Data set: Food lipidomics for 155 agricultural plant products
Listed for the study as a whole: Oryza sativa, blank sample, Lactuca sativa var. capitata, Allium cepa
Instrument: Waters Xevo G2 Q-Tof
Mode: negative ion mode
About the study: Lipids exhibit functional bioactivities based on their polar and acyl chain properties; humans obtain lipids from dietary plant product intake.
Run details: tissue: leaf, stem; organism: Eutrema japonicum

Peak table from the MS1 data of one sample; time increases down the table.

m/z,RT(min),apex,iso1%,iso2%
985.656,5.13,3.4e2,-,-
788.610,5.13,2.0e2,-,-
1041.677,5.14,6.8e2,-,-
971.531,5.14,5.2e2,-,-
754.433,5.14,3.1e2,-,-
767.564,5.14,3.0e2,-,-
789.396,5.14,3.0e2,-,-
801.532,5.14,2.4e2,-,-
159.973,5.14,2.2e2,-,-
142.883,5.14,1.9e2,-,-
705.435,5.14,1.7e2,-,-
109.041,5.14,6.6e2,-,-
861.634,5.14,6.1e2,60,-
599.526,5.14,4.2e2,-,-
828.646,5.14,2.5e2,-,-
683.467,5.14,1.5e2,-,-
808.579,5.15,5.8e2,-,-
673.472,5.15,4.3e2,-,-
1496.085,5.15,2.6e2,105,-
723.539,5.16,3.9e2,-,-
805.612,5.16,1.8e2,-,-
902.557,5.17,5.1e2,70,-
672.475,5.17,3.7e2,-,-
883.552,5.17,2.4e2,-,-
1501.108,5.18,1.9e2,-,-
653.590,5.18,3.5e2,-,-
689.568,5.18,2.7e2,-,-
1482.219,5.18,1.7e2,-,-
725.518,5.18,1.4e2,-,-
840.594,5.20,6.2e2,-,-
813.574,5.20,4.5e2,-,-
981.506,5.22,5.8e2,-,-
991.542,5.22,5.0e2,-,-
1082.415,5.22,4.1e2,-,-
199.803,5.22,1.9e2,-,-
1079.388,5.23,4.5e2,-,-
961.534,5.23,4.5e2,-,-
1012.573,5.23,2.3e2,-,-
1561.992,5.23,2.3e2,-,-
1020.554,5.23,2.2e2,-,-
1004.557,5.24,6.9e2,-,-
1031.548,5.24,5.1e2,-,-
986.546,5.24,4.2e2,-,-
197.804,5.24,2.6e2,-,-
994.536,5.24,2.3e2,-,-
1563.983,5.24,1.8e2,-,-
1096.590,5.24,1.4e2,-,-
797.587,5.26,5.0e2,-,-
475.408,5.26,4.6e2,-,-
1081.405,5.26,4.4e2,-,-
1025.541,5.26,3.0e2,94,-
1071.375,5.26,2.8e2,89,-
1027.582,5.26,2.7e2,-,-
1050.510,5.26,2.3e2,-,-
983.522,5.26,2.3e2,-,-
1588.982,5.26,2.0e2,-,-
1583.959,5.26,1.5e2,-,-
1000.559,5.27,6.6e2,-,-
981.549,5.27,4.2e2,-,-
1015.549,5.27,4.0e2,-,-
1585.937,5.27,3.8e2,-,-
1007.529,5.27,3.7e2,-,-
982.538,5.27,2.9e2,-,-
134.891,5.27,2.5e2,-,-
941.695,5.27,2.3e2,-,-
182.838,5.27,2.2e2,-,-
1055.538,5.29,5.4e2,-,-
868.681,5.29,5.3e2,-,-
999.718,5.29,5.2e2,-,-
991.559,5.29,3.9e2,-,-
1038.455,5.29,2.9e2,44,-
1588.005,5.29,2.3e2,-,-
971.520,5.29,2.3e2,-,-
1033.575,5.29,2.2e2,-,-
1009.550,5.31,4.1e2,-,-
1061.570,5.31,3.6e2,-,-
1019.563,5.31,3.3e2,-,-
1029.673,5.31,2.2e2,-,-
1022.549,5.32,3.8e2,-,-
142.882,5.32,3.7e2,-,-
1562.966,5.32,2.0e2,-,-
868.608,5.33,5.1e2,-,-
931.686,5.33,4.1e2,-,-
904.652,5.33,4.0e2,-,-
880.647,5.34,6.5e2,-,-
990.509,5.34,5.9e2,-,-
884.670,5.35,2.9e2,-,-
673.487,5.35,2.2e2,-,-
960.571,5.36,1.8e2,-,-
320.717,5.37,2.6e2,-,-
880.632,5.37,5.9e2,-,-
299.201,5.37,4.2e2,-,-
144.882,5.37,3.7e2,-,-
941.713,5.37,1.7e2,-,-
869.618,5.37,5.8e2,-,-
938.689,5.38,5.8e2,-,-
786.641,5.38,5.5e2,-,-
698.481,5.38,4.3e2,-,-
699.499,5.38,4.3e2,-,-
101.934,5.38,1.9e2,-,-
